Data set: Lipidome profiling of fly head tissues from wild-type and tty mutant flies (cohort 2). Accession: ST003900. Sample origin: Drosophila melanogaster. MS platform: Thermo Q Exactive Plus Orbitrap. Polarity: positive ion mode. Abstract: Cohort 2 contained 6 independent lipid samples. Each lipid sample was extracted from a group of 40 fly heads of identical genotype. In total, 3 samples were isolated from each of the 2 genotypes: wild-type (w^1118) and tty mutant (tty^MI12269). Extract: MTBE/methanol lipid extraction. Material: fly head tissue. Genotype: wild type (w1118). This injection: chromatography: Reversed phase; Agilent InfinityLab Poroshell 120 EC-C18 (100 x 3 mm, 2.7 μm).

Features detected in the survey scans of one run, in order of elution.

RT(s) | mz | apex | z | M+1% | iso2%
537 | 407.270 | 2.4e5 | - | - | -
537 | 975.566 | 6.9e5 | - | - | -
537 | 460.319 | 3.3e5 | - | - | -
537 | 902.603 | 3.2e5 | - | - | -
537 | 364.341 | 2.7e5 | 1 | 38 | -
537 | 396.402 | 2.6e5 | - | - | -
537 | 946.629 | 2.1e5 | - | - | -
537 | 408.368 | 2.0e5 | - | - | -
537 | 506.196 | 1.8e5 | - | - | -
537 | 531.236 | 1.4e5 | - | - | -
537 | 556.431 | 1.4e5 | - | - | -
537 | 448.290 | 1.3e5 | - | - | -
538 | 490.337 | 7.6e5 | - | - | -
538 | 550.244 | 5.6e5 | - | - | -
538 | 556.441 | 4.0e5 | - | - | -
538 | 583.314 | 2.8e5 | - | - | -
538 | 329.159 | 2.8e5 | - | - | -
538 | 785.428 | 1.9e5 | - | - | -
538 | 452.393 | 1.9e5 | - | - | -
538 | 347.315 | 1.5e5 | - | - | -
538 | 977.573 | 1.4e5 | - | - | -
538 | 504.352 | 2.9e5 | - | - | -
538 | 826.543 | 2.0e5 | - | - | -
538 | 489.328 | 2.0e5 | - | - | -
538 | 562.244 | 1.9e5 | - | - | -
538 | 303.289 | 1.9e5 | - | - | -
539 | 333.263 | 2.7e5 | - | - | -
539 | 422.323 | 5.4e5 | - | - | -
539 | 471.236 | 3.5e5 | - | - | -
539 | 903.606 | 1.6e5 | - | - | -
539 | 538.313 | 1.6e5 | - | - | -
540 | 858.577 | 3.7e5 | 1 | 48 | -
540 | 568.261 | 3.7e5 | - | - | -
540 | 506.287 | 1.9e5 | - | - | -
540 | 511.302 | 1.0e6 | - | - | -
540 | 555.428 | 7.7e5 | - | - | -
540 | 350.289 | 6.5e5 | 1 | 26 | -
540 | 493.291 | 4.7e5 | - | - | -
540 | 440.373 | 3.9e5 | - | - | -
540 | 321.239 | 3.2e5 | - | - | -
540 | 491.340 | 2.2e5 | - | - | -
540 | 804.530 | 1.9e5 | 2 | 106 | -
540 | 548.285 | 1.4e5 | - | - | -
540 | 502.373 | 1.3e5 | - | - | -
541 | 339.192 | 7.1e5 | - | - | -
541 | 520.279 | 3.4e5 | - | - | -
541 | 518.346 | 2.9e5 | - | - | -
541 | 423.327 | 2.2e5 | - | - | -
541 | 553.327 | 1.5e5 | - | - | -
541 | 835.548 | 1.4e5 | - | - | -
541 | 471.292 | 1.4e5 | - | - | -
541 | 487.209 | 1.3e5 | - | - | -
541 | 500.335 | 1.3e5 | - | - | -
541 | 466.337 | 1.9e5 | - | - | -
541 | 848.556 | 1.3e5 | - | - | -
542 | 953.562 | 3.5e5 | 1 | 51 | -
542 | 346.331 | 2.5e5 | - | - | -
542 | 484.257 | 2.1e5 | - | - | -
542 | 973.524 | 1.5e5 | - | - | -
542 | 475.281 | 1.3e5 | - | - | -
542 | 318.263 | 9.7e5 | - | - | -
542 | 588.417 | 6.8e5 | - | - | -
542 | 515.355 | 4.2e5 | - | - | -
542 | 512.306 | 3.3e5 | - | - | -
542 | 353.265 | 2.9e5 | - | - | -
542 | 661.505 | 2.3e5 | - | - | -
542 | 813.535 | 2.1e5 | 2 | 72 | -
542 | 675.521 | 2.1e5 | - | - | -
542 | 662.509 | 2.0e5 | - | - | -
542 | 513.418 | 1.8e5 | - | - | -
542 | 527.306 | 1.6e5 | - | - | -
542 | 340.196 | 1.3e5 | - | - | -
542 | 1003.589 | 1.3e5 | - | - | -
542 | 981.590 | 1.3e5 | - | - | -
542 | 441.376 | 1.3e5 | - | - | -
542 | 596.383 | 1.2e5 | - | - | -
543 | 783.019 | 2.0e5 | - | - | -
543 | 533.355 | 1.3e5 | - | - | -
543 | 505.355 | 1.2e5 | - | - | -
544 | 509.278 | 1.0e6 | 1 | 37 | -
544 | 951.543 | 4.2e5 | - | - | -
544 | 931.567 | 2.7e5 | - | - | -
544 | 319.267 | 2.3e5 | - | - | -
544 | 438.305 | 2.1e5 | - | - | -
545 | 993.590 | 8.6e5 | 1 | 56 | -
545 | 814.551 | 4.4e5 | - | - | -
545 | 971.608 | 4.0e5 | - | - | -
545 | 488.299 | 3.5e5 | - | - | -
545 | 349.282 | 3.3e5 | - | - | -
545 | 760.504 | 3.2e5 | 2 | 89 | -
545 | 791.522 | 2.5e5 | 2 | 78 | -
545 | 1013.654 | 2.3e5 | - | - | -
545 | 747.998 | 2.3e5 | - | - | -
545 | 782.517 | 2.3e5 | - | - | -
545 | 428.277 | 2.3e5 | - | - | -
545 | 818.582 | 1.8e5 | - | - | -
545 | 836.050 | 1.6e5 | - | - | -
545 | 327.300 | 7.0e5 | 1 | 23 | -
545 | 1035.636 | 6.0e5 | 1 | 53 | -
545 | 417.239 | 2.5e5 | - | - | -
545 | 1023.636 | 2.2e5 | - | - | -
545 | 462.258 | 2.1e5 | - | - | -
545 | 827.045 | 1.6e5 | - | - | -
545 | 505.281 | 1.5e5 | - | - | -
545 | 862.608 | 1.3e5 | - | - | -
545 | 798.512 | 1.3e5 | - | - | -
545 | 336.310 | 1.2e5 | - | - | -
546 | 325.177 | 3.3e5 | - | - | -
546 | 972.611 | 2.1e5 | - | - | -
546 | 576.408 | 1.3e5 | - | - | -
547 | 738.491 | 1.9e5 | - | - | -
547 | 788.978 | 1.7e5 | 2 | 83 | -
547 | 550.805 | 1.5e5 | - | - | -
547 | 458.347 | 1.3e5 | - | - | -
547 | 1039.671 | 1.1e6 | 1 | 72 | -
547 | 512.415 | 5.3e5 | - | - | -
547 | 374.326 | 5.0e5 | - | - | -
547 | 1050.655 | 4.6e5 | 2 | 131 | -
547 | 411.250 | 3.4e5 | - | - | -
547 | 506.330 | 2.8e5 | - | - | -
547 | 774.555 | 2.5e5 | - | - | -
547 | 815.554 | 2.4e5 | - | - | -
547 | 640.288 | 2.3e5 | - | - | -
547 | 1041.629 | 2.0e5 | - | - | -
547 | 775.480 | 1.9e5 | - | - | -
547 | 627.298 | 1.7e5 | - | - | -
547 | 520.715 | 1.5e5 | - | - | -
547 | 1015.572 | 1.4e5 | - | - | -
547 | 1038.148 | 1.4e5 | - | - | -
547 | 305.268 | 1.2e5 | - | - | -
548 | 801.987 | 7.9e5 | 2 | 97 | -
548 | 618.307 | 7.7e5 | 1 | 33 | -
548 | 602.329 | 4.1e5 | 1 | 48 | -
548 | 539.312 | 4.1e5 | 1 | 35 | -
548 | 770.525 | 4.0e5 | - | - | -
548 | 1052.158 | 2.5e5 | - | - | -
548 | 414.404 | 2.5e5 | - | - | -
548 | 769.509 | 2.4e5 | 2 | 84 | -
548 | 428.420 | 1.9e5 | - | - | -
548 | 580.391 | 1.9e5 | - | - | -
548 | 469.392 | 1.8e5 | - | - | -
548 | 656.261 | 1.6e5 | - | - | -
548 | 560.385 | 1.6e5 | - | - | -
548 | 619.917 | 1.6e5 | - | - | -
548 | 634.279 | 1.6e5 | - | - | -
548 | 1062.153 | 1.3e5 | - | - | -
548 | 512.298 | 1.2e5 | - | - | -
548 | 1045.628 | 1.2e5 | - | - | -
548 | 339.213 | 1.2e5 | - | - | -
548 | 391.206 | 4.4e5 | - | - | -
548 | 483.286 | 3.3e5 | - | - | -
548 | 565.909 | 3.2e5 | - | - | -
548 | 550.303 | 2.4e5 | - | - | -
548 | 560.302 | 2.4e5 | - | - | -
548 | 1023.564 | 1.6e5 | - | - | -
548 | 902.535 | 1.6e5 | - | - | -
548 | 519.962 | 1.6e5 | - | - | -
548 | 488.274 | 1.3e5 | - | - | -
549 | 535.882 | 2.1e5 | - | - | -
549 | 532.327 | 1.4e5 | - | - | -
549 | 706.327 | 2.9e5 | - | - | -
549 | 462.297 | 2.6e5 | - | - | -
549 | 771.528 | 1.6e5 | - | - | -
549 | 700.309 | 1.6e5 | - | - | -
549 | 301.216 | 1.4e5 | - | - | -
550 | 411.303 | 1.0e6 | - | - | -
550 | 579.387 | 6.1e5 | - | - | -
550 | 726.499 | 3.5e5 | 1 | 48 | -
550 | 532.288 | 2.2e5 | - | - | -
550 | 433.285 | 2.1e5 | - | - | -
550 | 591.886 | 1.4e5 | - | - | -
550 | 484.289 | 1.3e5 | - | - | -
550 | 327.192 | 1.3e5 | - | - | -
550 | 775.559 | 1.2e5 | - | - | -
550 | 534.355 | 1.1e6 | - | - | -
550 | 487.296 | 9.4e5 | - | - | -
550 | 1051.657 | 4.9e5 | - | - | -
550 | 1030.634 | 3.4e5 | - | - | -
550 | 312.222 | 2.9e5 | - | - | -
550 | 703.470 | 2.9e5 | 2 | 73 | -
550 | 730.530 | 2.7e5 | 1 | 42 | -
550 | 473.345 | 2.5e5 | - | - | -
550 | 589.420 | 2.4e5 | - | - | -
550 | 327.250 | 2.2e5 | - | - | -
550 | 1049.652 | 1.4e5 | - | - | -
551 | 1001.582 | 4.7e5 | - | - | -
551 | 332.279 | 4.1e5 | - | - | -
551 | 747.496 | 2.9e5 | - | - | -
551 | 542.823 | 2.6e5 | - | - | -
551 | 578.392 | 2.4e5 | - | - | -
551 | 422.310 | 2.0e5 | - | - | -
551 | 777.955 | 1.6e5 | - | - | -
551 | 311.294 | 1.5e5 | - | - | -
551 | 738.992 | 1.5e5 | - | - | -
551 | 463.130 | 1.5e5 | - | - | -
551 | 788.945 | 1.4e5 | - | - | -
551 | 676.525 | 1.4e5 | - | - | -
551 | 518.290 | 5.7e5 | - | - | -
551 | 725.483 | 3.4e5 | - | - | -
551 | 529.781 | 2.2e5 | - | - | -
